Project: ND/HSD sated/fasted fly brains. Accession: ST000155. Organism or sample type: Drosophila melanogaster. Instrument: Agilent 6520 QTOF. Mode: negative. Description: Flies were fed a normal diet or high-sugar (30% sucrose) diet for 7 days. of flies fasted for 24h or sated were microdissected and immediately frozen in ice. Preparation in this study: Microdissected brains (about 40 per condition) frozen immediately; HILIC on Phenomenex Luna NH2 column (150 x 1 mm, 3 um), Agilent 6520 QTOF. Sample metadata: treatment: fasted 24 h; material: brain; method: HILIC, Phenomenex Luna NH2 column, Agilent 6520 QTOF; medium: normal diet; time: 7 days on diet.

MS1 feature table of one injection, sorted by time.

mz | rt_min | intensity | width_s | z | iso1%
313.908 | 31.44 | 6.4e2 | 32 | - | -
318.888 | 31.46 | 1.4e3 | 95 | - | -
399.863 | 31.46 | 7.4e2 | 31 | - | -
186.974 | 31.48 | 1.2e3 | 51 | - | -
657.796 | 31.48 | 6.6e2 | 8 | - | -
1034.991 | 31.49 | 8.7e2 | 82 | - | -
209.935 | 31.49 | 6.5e2 | 26 | - | -
417.072 | 31.49 | 6.4e2 | 5 | - | -
192.905 | 31.51 | 1.2e3 | 20 | - | -
434.975 | 31.51 | 7.1e2 | 9 | - | -
374.857 | 31.53 | 8.3e2 | 20 | - | -
1030.014 | 31.53 | 8.3e2 | 54 | - | -
415.872 | 31.54 | 1.1e3 | 61 | - | -
199.170 | 31.54 | 7.6e2 | 75 | - | -
205.159 | 31.54 | 6.5e2 | 29 | - | -
413.825 | 31.56 | 7.7e2 | 7 | - | -
458.830 | 31.58 | 1.2e3 | 103 | - | -
259.922 | 31.58 | 1.0e3 | 72 | - | -
441.871 | 31.58 | 7.1e2 | 75 | - | -
356.848 | 31.58 | 6.7e2 | 11 | - | -
356.996 | 31.64 | 1.0e3 | 8 | - | -
171.141 | 31.64 | 9.7e2 | 7 | - | -
194.937 | 31.66 | 1.4e3 | 18 | - | -
969.006 | 31.66 | 7.2e2 | 37 | - | -
435.084 | 31.68 | 1.6e3 | 44 | - | -
417.075 | 31.68 | 7.6e2 | 9 | - | -
212.913 | 31.69 | 8.0e2 | 44 | - | -
710.466 | 31.69 | 6.7e2 | 11 | 1 | 65
430.835 | 31.71 | 8.9e2 | 50 | - | -
311.904 | 31.71 | 8.2e2 | 8 | - | -
380.901 | 31.73 | 1.1e3 | 10 | - | -
177.043 | 31.73 | 1.0e3 | 24 | - | -
260.917 | 31.74 | 8.8e2 | 27 | - | -
272.881 | 31.74 | 6.8e2 | 71 | - | -
205.159 | 31.74 | 6.4e2 | 18 | - | -
520.842 | 31.76 | 8.4e2 | 9 | - | -
477.843 | 31.76 | 7.4e2 | 21 | - | -
374.851 | 31.78 | 7.0e2 | 8 | - | -
380.905 | 31.79 | 1.1e3 | 107 | - | -
209.069 | 31.79 | 7.3e2 | 23 | - | -
339.895 | 31.83 | 6.5e2 | 38 | - | -
233.047 | 31.84 | 1.1e3 | 16 | - | -
330.912 | 31.84 | 9.3e2 | 10 | - | -
129.092 | 31.84 | 6.3e2 | 35 | - | -
294.890 | 31.86 | 9.1e2 | 78 | - | -
477.840 | 31.86 | 8.9e2 | 45 | - | -
285.099 | 31.88 | 1.7e3 | 148 | - | -
194.939 | 31.88 | 1.4e3 | 34 | - | -
249.023 | 31.88 | 1.1e3 | 8 | - | -
254.906 | 31.88 | 9.1e2 | 14 | - | -
416.870 | 31.88 | 8.8e2 | 4 | - | -
314.904 | 31.88 | 8.5e2 | 19 | - | -
710.474 | 31.88 | 6.6e2 | 20 | - | -
287.912 | 31.91 | 8.1e2 | 31 | - | -
352.857 | 31.93 | 1.7e3 | 142 | - | -
150.936 | 31.96 | 9.7e2 | 18 | - | -
723.981 | 31.98 | 8.9e2 | 65 | 2 | 66
413.857 | 31.98 | 7.4e2 | 7 | - | -
710.971 | 31.98 | 6.4e2 | 33 | - | -
260.919 | 31.99 | 7.1e2 | 12 | - | -
430.838 | 31.99 | 6.4e2 | 6 | - | -
417.075 | 32.01 | 8.0e2 | 18 | - | -
285.047 | 32.04 | 1.3e3 | 55 | - | -
580.812 | 32.04 | 7.0e2 | 26 | - | -
374.852 | 32.04 | 6.4e2 | 15 | - | -
293.893 | 32.06 | 1.2e3 | 17 | - | -
193.052 | 32.06 | 9.5e2 | 16 | - | -
134.972 | 32.06 | 7.4e2 | 115 | - | -
98.951 | 32.09 | 6.4e2 | 20 | - | -
455.834 | 32.11 | 8.8e2 | 26 | - | -
638.783 | 32.11 | 8.1e2 | 41 | - | -
247.051 | 32.11 | 8.0e2 | 15 | - | -
639.782 | 32.11 | 6.2e2 | 11 | - | -
519.849 | 32.13 | 1.1e3 | 62 | - | -
59.015 | 32.13 | 1.1e3 | 13 | - | -
416.872 | 32.13 | 7.6e2 | 39 | - | -
1031.980 | 32.13 | 6.7e2 | 95 | - | -
807.989 | 32.13 | 6.6e2 | 78 | - | -
209.937 | 32.13 | 6.3e2 | 15 | - | -
594.776 | 32.14 | 7.3e2 | 17 | - | -
294.887 | 32.16 | 8.2e2 | 8 | - | -
152.929 | 32.16 | 6.5e2 | 16 | - | -
233.923 | 32.18 | 1.6e3 | 18 | - | -
283.262 | 32.18 | 1.1e3 | 7 | - | -
399.864 | 32.18 | 9.4e2 | 24 | - | -
364.890 | 32.18 | 8.5e2 | 52 | - | -
212.911 | 32.18 | 7.1e2 | 8 | - | -
958.966 | 32.18 | 6.6e2 | 6 | - | -
235.182 | 32.19 | 9.5e2 | 74 | - | -
520.849 | 32.19 | 8.3e2 | 9 | - | -
120.036 | 32.19 | 7.2e2 | 19 | - | -
535.807 | 32.21 | 1.3e3 | 55 | - | -
579.816 | 32.21 | 1.0e3 | 38 | - | -
413.823 | 32.21 | 6.6e2 | 19 | - | -
233.925 | 32.23 | 1.6e3 | 47 | - | -
234.923 | 32.24 | 1.4e3 | 66 | - | -
439.872 | 32.24 | 8.6e2 | 11 | - | -
205.158 | 32.28 | 7.8e2 | 9 | - | -
129.092 | 32.28 | 7.5e2 | 5 | - | -
710.475 | 32.28 | 6.6e2 | 24 | - | -
176.930 | 32.29 | 7.1e2 | 43 | - | -
314.907 | 32.33 | 6.6e2 | 12 | - | -
439.878 | 32.36 | 7.7e2 | 22 | - | -
259.919 | 32.36 | 7.3e2 | 9 | - | -
520.851 | 32.36 | 6.9e2 | 12 | - | -
415.875 | 32.38 | 8.9e2 | 8 | - | -
499.841 | 32.39 | 7.5e2 | 55 | - | -
448.983 | 32.39 | 6.5e2 | 6 | - | -
310.902 | 32.41 | 1.9e3 | 19 | - | -
283.265 | 32.41 | 1.3e3 | 47 | - | -
186.971 | 32.41 | 8.9e2 | 11 | - | -
354.855 | 32.41 | 6.3e2 | 16 | - | -
287.911 | 32.43 | 7.9e2 | 12 | - | -
212.918 | 32.43 | 6.4e2 | 7 | - | -
374.855 | 32.44 | 7.0e2 | 27 | - | -
413.872 | 32.44 | 6.6e2 | 10 | - | -
457.833 | 32.48 | 1.0e3 | 10 | - | -
399.861 | 32.48 | 6.3e2 | 49 | - | -
968.998 | 32.51 | 7.2e2 | 67 | - | -
439.873 | 32.51 | 7.0e2 | 21 | - | -
256.236 | 32.51 | 6.7e2 | 19 | - | -
165.020 | 32.51 | 6.3e2 | 47 | - | -
233.043 | 32.53 | 9.2e2 | 13 | - | -
577.819 | 32.53 | 8.6e2 | 25 | - | -
194.937 | 32.54 | 1.2e3 | 13 | - | -
415.876 | 32.54 | 7.1e2 | 12 | - | -
199.172 | 32.54 | 6.2e2 | 8 | - | -
253.020 | 32.56 | 9.3e2 | 34 | - | -
260.917 | 32.56 | 7.0e2 | 24 | - | -
287.914 | 32.56 | 6.8e2 | 8 | - | -
457.828 | 32.58 | 1.2e3 | 13 | - | -
580.813 | 32.58 | 6.8e2 | 28 | - | -
234.922 | 32.59 | 1.6e3 | 103 | - | -
314.899 | 32.59 | 7.0e2 | 8 | - | -
442.871 | 32.59 | 6.4e2 | 17 | - | -
114.926 | 32.61 | 7.4e2 | 103 | - | -
417.077 | 32.63 | 9.2e2 | 9 | - | -
435.082 | 32.64 | 1.6e3 | 8 | 1 | 33
520.844 | 32.64 | 6.5e2 | 18 | - | -
1030.011 | 32.69 | 9.3e2 | 29 | - | -
413.874 | 32.71 | 8.9e2 | 8 | - | -
958.964 | 32.71 | 7.6e2 | 7 | - | -
415.870 | 32.71 | 7.2e2 | 13 | - | -
441.870 | 32.71 | 6.4e2 | 48 | - | -
458.828 | 32.73 | 1.2e3 | 32 | - | -
517.851 | 32.76 | 9.8e2 | 81 | - | -
247.052 | 32.76 | 8.9e2 | 11 | - | -
330.914 | 32.78 | 6.7e2 | 9 | - | -
358.879 | 32.81 | 9.6e2 | 76 | - | -
314.899 | 32.81 | 7.8e2 | 22 | - | -
270.881 | 32.84 | 1.5e3 | 35 | - | -
235.180 | 32.84 | 7.9e2 | 22 | - | -
594.778 | 32.84 | 6.5e2 | 13 | - | -
500.839 | 32.91 | 1.1e3 | 103 | - | -
233.048 | 32.91 | 1.0e3 | 45 | - | -
579.817 | 32.91 | 1.0e3 | 28 | - | -
354.851 | 32.91 | 7.3e2 | 11 | - | -
150.939 | 32.91 | 7.0e2 | 8 | - | -
416.866 | 32.91 | 6.7e2 | 9 | - | -
247.046 | 32.93 | 9.6e2 | 8 | - | -
293.891 | 32.96 | 1.1e3 | 135 | - | -
193.055 | 32.96 | 9.2e2 | 36 | - | -
577.819 | 32.96 | 9.1e2 | 57 | - | -
193.053 | 32.98 | 1.1e3 | 21 | - | -
199.170 | 32.98 | 7.8e2 | 26 | - | -
177.040 | 32.99 | 1.1e3 | 30 | - | -
477.841 | 32.99 | 7.3e2 | 28 | - | -
434.968 | 33.03 | 6.4e2 | 9 | - | -
435.083 | 33.04 | 1.2e3 | 24 | - | -
212.912 | 33.06 | 7.4e2 | 15 | - | -
519.849 | 33.08 | 8.1e2 | 45 | - | -
176.044 | 33.09 | 1.9e3 | 7 | - | -
253.020 | 33.09 | 1.1e3 | 53 | - | -
120.038 | 33.09 | 9.8e2 | 43 | - | -
150.935 | 33.09 | 9.7e2 | 26 | - | -
958.974 | 33.09 | 9.5e2 | 85 | - | -
710.467 | 33.09 | 7.1e2 | 8 | - | -
1000.924 | 33.11 | 1.7e3 | 285 | - | -
356.994 | 33.11 | 1.3e3 | 210 | - | -
257.924 | 33.11 | 1.2e3 | 47 | - | -
205.158 | 33.11 | 9.0e2 | 13 | - | -
430.834 | 33.11 | 8.4e2 | 79 | - | -
209.068 | 33.11 | 8.3e2 | 30 | - | -
638.781 | 33.11 | 7.7e2 | 103 | - | -
580.812 | 33.11 | 7.0e2 | 67 | - | -
176.929 | 33.13 | 7.5e2 | 57 | - | -
173.077 | 33.13 | 6.7e2 | 77 | - | -
196.909 | 33.13 | 6.6e2 | 21 | - | -
287.911 | 33.13 | 6.3e2 | 22 | - | -
285.046 | 33.14 | 1.4e3 | 21 | - | -
233.043 | 33.14 | 1.2e3 | 20 | - | -
455.834 | 33.14 | 9.2e2 | 109 | - | -
138.939 | 33.14 | 7.6e2 | 58 | - | -
364.889 | 33.14 | 6.4e2 | 25 | - | -
192.902 | 33.16 | 1.4e3 | 37 | - | -
260.919 | 33.16 | 7.7e2 | 39 | - | -
439.875 | 33.19 | 7.3e2 | 31 | - | -
457.831 | 33.21 | 1.1e3 | 80 | - | -
272.882 | 33.21 | 6.4e2 | 17 | - | -
579.809 | 33.23 | 8.0e2 | 18 | - | -
458.830 | 33.24 | 1.0e3 | 42 | - | -
311.908 | 33.24 | 7.0e2 | 5 | - | -
283.263 | 33.26 | 1.3e3 | 45 | - | -
294.889 | 33.26 | 9.5e2 | 14 | - | -
247.051 | 33.26 | 9.1e2 | 7 | - | -
259.923 | 33.29 | 7.9e2 | 15 | - | -
358.880 | 33.29 | 7.0e2 | 37 | - | -
415.874 | 33.31 | 8.1e2 | 102 | - | -
129.092 | 33.31 | 7.9e2 | 14 | - | -
441.874 | 33.31 | 7.2e2 | 32 | - | -
259.920 | 33.33 | 7.7e2 | 8 | - | -
1016.991 | 33.33 | 6.6e2 | 41 | - | -
1031.978 | 33.38 | 6.7e2 | 15 | - | -
270.880 | 33.39 | 1.6e3 | 30 | - | -
552.818 | 33.39 | 7.7e2 | 83 | - | -
1034.990 | 33.41 | 8.2e2 | 42 | - | -
968.996 | 33.41 | 6.9e2 | 27 | - | -
314.902 | 33.43 | 7.5e2 | 33 | - | -
150.938 | 33.43 | 7.5e2 | 11 | - | -
807.990 | 33.44 | 6.3e2 | 39 | - | -
134.973 | 33.46 | 6.5e2 | 65 | - | -
536.802 | 33.48 | 6.8e2 | 8 | - | -
520.847 | 33.49 | 8.0e2 | 17 | - | -
691.976 | 33.53 | 8.8e2 | 60 | - | -
533.811 | 33.53 | 6.9e2 | 29 | - | -
274.881 | 33.56 | 1.2e3 | 38 | - | -
435.080 | 33.56 | 7.0e2 | 9 | - | -
152.932 | 33.58 | 7.0e2 | 16 | - | -
285.100 | 33.59 | 1.5e3 | 24 | - | -
285.046 | 33.61 | 1.3e3 | 19 | - | -
579.816 | 33.61 | 7.6e2 | 29 | - | -
441.869 | 33.66 | 6.6e2 | 7 | - | -
193.054 | 33.68 | 1.0e3 | 52 | - | -
519.847 | 33.68 | 8.6e2 | 32 | - | -
370.870 | 33.69 | 1.1e3 | 19 | - | -
594.775 | 33.69 | 6.3e2 | 94 | - | -
227.201 | 33.69 | 6.3e2 | 7 | - | -
247.049 | 33.71 | 9.7e2 | 20 | - | -
150.936 | 33.71 | 8.4e2 | 19 | - | -
314.906 | 33.71 | 7.2e2 | 9 | - | -
177.042 | 33.73 | 1.1e3 | 28 | - | -
138.939 | 33.73 | 7.6e2 | 55 | - | -
501.834 | 33.73 | 6.8e2 | 7 | - | -
261.060 | 33.73 | 6.4e2 | 9 | - | -
192.903 | 33.74 | 1.5e3 | 29 | - | -
439.875 | 33.74 | 7.0e2 | 47 | - | -
723.476 | 33.74 | 6.9e2 | 25 | - | -
656.790 | 33.74 | 6.6e2 | 51 | - | -
723.485 | 33.76 | 7.3e2 | 45 | - | -
260.918 | 33.76 | 7.0e2 | 10 | - | -
196.906 | 33.76 | 6.9e2 | 14 | - | -
434.974 | 33.79 | 7.2e2 | 21 | - | -
314.901 | 33.79 | 7.1e2 | 35 | - | -
138.937 | 33.81 | 8.0e2 | 16 | - | -
209.067 | 33.81 | 7.8e2 | 9 | - | -
195.032 | 33.81 | 7.6e2 | 12 | - | -
168.962 | 33.81 | 6.4e2 | 14 | - | -
194.939 | 33.83 | 1.6e3 | 67 | - | -
257.926 | 33.83 | 1.2e3 | 32 | - | -
120.038 | 33.83 | 8.3e2 | 11 | - | -
710.471 | 33.83 | 6.7e2 | 51 | - | -
294.889 | 33.84 | 8.2e2 | 58 | - | -
254.906 | 33.84 | 7.1e2 | 27 | - | -
370.869 | 33.86 | 8.6e2 | 9 | - | -
274.884 | 33.91 | 1.0e3 | 9 | - | -
247.049 | 33.93 | 1.1e3 | 5 | - | -
579.817 | 33.93 | 7.6e2 | 31 | - | -
253.021 | 33.94 | 1.1e3 | 77 | - | -
177.043 | 33.94 | 9.3e2 | 10 | - | -
150.939 | 33.94 | 6.8e2 | 8 | - | -
477.838 | 33.94 | 6.6e2 | 50 | - | -
194.941 | 33.96 | 1.4e3 | 6 | - | -
416.871 | 33.96 | 6.7e2 | 8 | - | -
260.919 | 33.98 | 6.9e2 | 16 | - | -
458.833 | 33.99 | 6.5e2 | 11 | - | -
193.052 | 34.01 | 1.0e3 | 10 | - | -
536.810 | 34.03 | 8.1e2 | 19 | - | -
195.036 | 34.06 | 6.9e2 | 7 | - | -
176.927 | 34.06 | 6.3e2 | 6 | - | -
274.879 | 34.08 | 1.4e3 | 10 | - | -
235.181 | 34.08 | 9.2e2 | 63 | - | -
434.968 | 34.08 | 6.9e2 | 27 | - | -
198.953 | 34.09 | 6.8e2 | 37 | - | -
364.889 | 34.11 | 7.1e2 | 63 | - | -
285.099 | 34.13 | 1.9e3 | 110 | - | -
209.069 | 34.13 | 7.3e2 | 30 | - | -
723.979 | 34.13 | 6.4e2 | 8 | - | -
233.045 | 34.14 | 1.4e3 | 93 | - | -
177.041 | 34.14 | 1.0e3 | 36 | - | -
293.176 | 34.14 | 6.4e2 | 6 | - | -
247.048 | 34.18 | 1.0e3 | 19 | - | -
199.170 | 34.18 | 7.8e2 | 14 | - | -
435.088 | 34.18 | 7.1e2 | 13 | - | -
192.903 | 34.19 | 1.5e3 | 140 | - | -
274.881 | 34.19 | 1.3e3 | 70 | - | -
1030.012 | 34.19 | 1.1e3 | 234 | - | -
430.833 | 34.19 | 7.1e2 | 58 | - | -
259.920 | 34.21 | 9.0e2 | 25 | - | -
272.880 | 34.21 | 6.7e2 | 40 | - | -
330.916 | 34.23 | 1.1e3 | 29 | - | -
457.834 | 34.23 | 1.0e3 | 13 | - | -
434.975 | 34.23 | 6.4e2 | 13 | - | -
312.907 | 34.24 | 1.8e3 | 87 | - | -
370.867 | 34.24 | 1.1e3 | 35 | 1 | 27
214.913 | 34.24 | 9.1e2 | 83 | - | -
212.916 | 34.24 | 7.3e2 | 8 | - | -
194.938 | 34.26 | 1.9e3 | 30 | - | -
234.923 | 34.26 | 1.5e3 | 84 | - | -
257.925 | 34.26 | 1.3e3 | 16 | - | -
536.806 | 34.26 | 7.6e2 | 12 | - | -
173.076 | 34.26 | 6.9e2 | 46 | - | -
152.931 | 34.26 | 6.8e2 | 34 | - | -
195.033 | 34.26 | 6.2e2 | 11 | - | -
150.935 | 34.28 | 1.0e3 | 20 | - | -
254.902 | 34.28 | 9.5e2 | 21 | - | -
358.878 | 34.28 | 8.8e2 | 32 | - | -
380.905 | 34.31 | 9.5e2 | 79 | - | -
458.828 | 34.31 | 8.6e2 | 71 | - | -
227.202 | 34.31 | 7.3e2 | 42 | - | -
214.912 | 34.33 | 1.1e3 | 27 | - | -
138.938 | 34.36 | 7.5e2 | 33 | - | -
137.937 | 34.36 | 6.7e2 | 36 | - | -
356.846 | 34.38 | 6.3e2 | 15 | - | -
270.881 | 34.41 | 1.7e3 | 87 | - | -
374.854 | 34.41 | 6.3e2 | 55 | - | -
120.038 | 34.43 | 1.1e3 | 79 | - | -
272.879 | 34.43 | 8.4e2 | 16 | - | -
150.934 | 34.43 | 8.2e2 | 5 | - | -
314.897 | 34.43 | 7.7e2 | 7 | - | -
134.974 | 34.43 | 7.3e2 | 19 | - | -
311.905 | 34.44 | 6.6e2 | 53 | - | -
209.934 | 34.46 | 6.3e2 | 21 | - | -
121.027 | 34.49 | 1.1e3 | 13 | - | -
457.832 | 34.51 | 8.3e2 | 61 | - | -
294.892 | 34.51 | 7.3e2 | 16 | - | -
354.856 | 34.51 | 7.3e2 | 45 | - | -
314.901 | 34.51 | 6.6e2 | 6 | - | -
312.910 | 34.53 | 1.3e3 | 13 | - | -
293.889 | 34.53 | 9.3e2 | 10 | - | -
212.916 | 34.53 | 6.6e2 | 11 | - | -
314.906 | 34.58 | 7.1e2 | 6 | - | -
370.865 | 34.61 | 8.2e2 | 21 | - | -
723.480 | 34.64 | 6.9e2 | 41 | - | -
311.901 | 34.71 | 6.3e2 | 11 | - | -
969.001 | 34.74 | 7.5e2 | 64 | - | -
1042.042 | 34.74 | 6.2e2 | 37 | - | -
358.878 | 34.76 | 9.5e2 | 36 | - | -
247.048 | 34.79 | 1.2e3 | 34 | - | -
150.935 | 34.79 | 7.5e2 | 43 | - | -
235.183 | 34.81 | 8.6e2 | 14 | - | -
294.886 | 34.81 | 8.0e2 | 11 | - | -
209.065 | 34.81 | 7.3e2 | 21 | - | -
288.909 | 34.83 | 1.6e3 | 25 | - | -
287.909 | 34.83 | 6.7e2 | 19 | - | -
534.808 | 34.84 | 1.6e3 | 114 | - | -
473.845 | 34.84 | 1.5e3 | 80 | - | -
412.824 | 34.86 | 1.3e3 | 89 | - | -
199.168 | 34.86 | 7.7e2 | 20 | - | -
536.805 | 34.86 | 7.5e2 | 61 | - | -
193.055 | 34.88 | 1.1e3 | 53 | - | -
186.973 | 34.89 | 9.1e2 | 65 | - | -
388.813 | 34.89 | 6.7e2 | 14 | - | -
171.139 | 34.91 | 1.4e3 | 94 | - | -
370.867 | 34.91 | 1.1e3 | 27 | - | -
434.971 | 34.93 | 7.4e2 | 28 | - | -
212.916 | 34.93 | 6.9e2 | 19 | - | -
415.876 | 34.93 | 6.7e2 | 53 | - | -
285.047 | 34.94 | 1.3e3 | 102 | - | -
579.818 | 34.94 | 6.4e2 | 9 | - | -
156.946 | 34.96 | 1.8e3 | 142 | - | -
314.906 | 34.96 | 7.1e2 | 9 | - | -
121.029 | 34.98 | 8.6e2 | 15 | - | -
287.914 | 34.98 | 6.8e2 | 33 | - | -
1034.991 | 34.99 | 1.2e3 | 7 | - | -
274.879 | 34.99 | 9.2e2 | 13 | - | -
294.891 | 34.99 | 7.4e2 | 16 | - | -
194.938 | 35.01 | 1.8e3 | 101 | - | -
235.180 | 35.01 | 8.2e2 | 15 | - | -
214.911 | 35.03 | 9.6e2 | 14 | - | -
519.848 | 35.03 | 8.0e2 | 41 | - | -
233.042 | 35.06 | 1.3e3 | 11 | - | -
294.890 | 35.06 | 7.0e2 | 37 | - | -
235.183 | 35.08 | 7.8e2 | 13 | - | -
535.813 | 35.08 | 7.1e2 | 10 | - | -
253.020 | 35.11 | 1.0e3 | 16 | - | -
318.888 | 35.11 | 1.0e3 | 30 | - | -
214.914 | 35.11 | 8.8e2 | 5 | - | -
263.045 | 35.14 | 6.8e2 | 18 | - | -
293.890 | 35.16 | 7.9e2 | 29 | - | -
312.909 | 35.18 | 1.4e3 | 13 | - | -
209.069 | 35.18 | 8.0e2 | 70 | - | -
138.937 | 35.18 | 7.9e2 | 10 | - | -
370.871 | 35.19 | 8.6e2 | 17 | - | -
150.939 | 35.19 | 7.8e2 | 7 | - | -
233.045 | 35.21 | 9.5e2 | 7 | - | -
212.911 | 35.21 | 7.4e2 | 17 | - | -
330.913 | 35.21 | 6.5e2 | 16 | - | -
259.920 | 35.23 | 9.7e2 | 27 | - | -
176.932 | 35.24 | 8.0e2 | 6 | - | -
287.910 | 35.24 | 7.3e2 | 22 | - | -
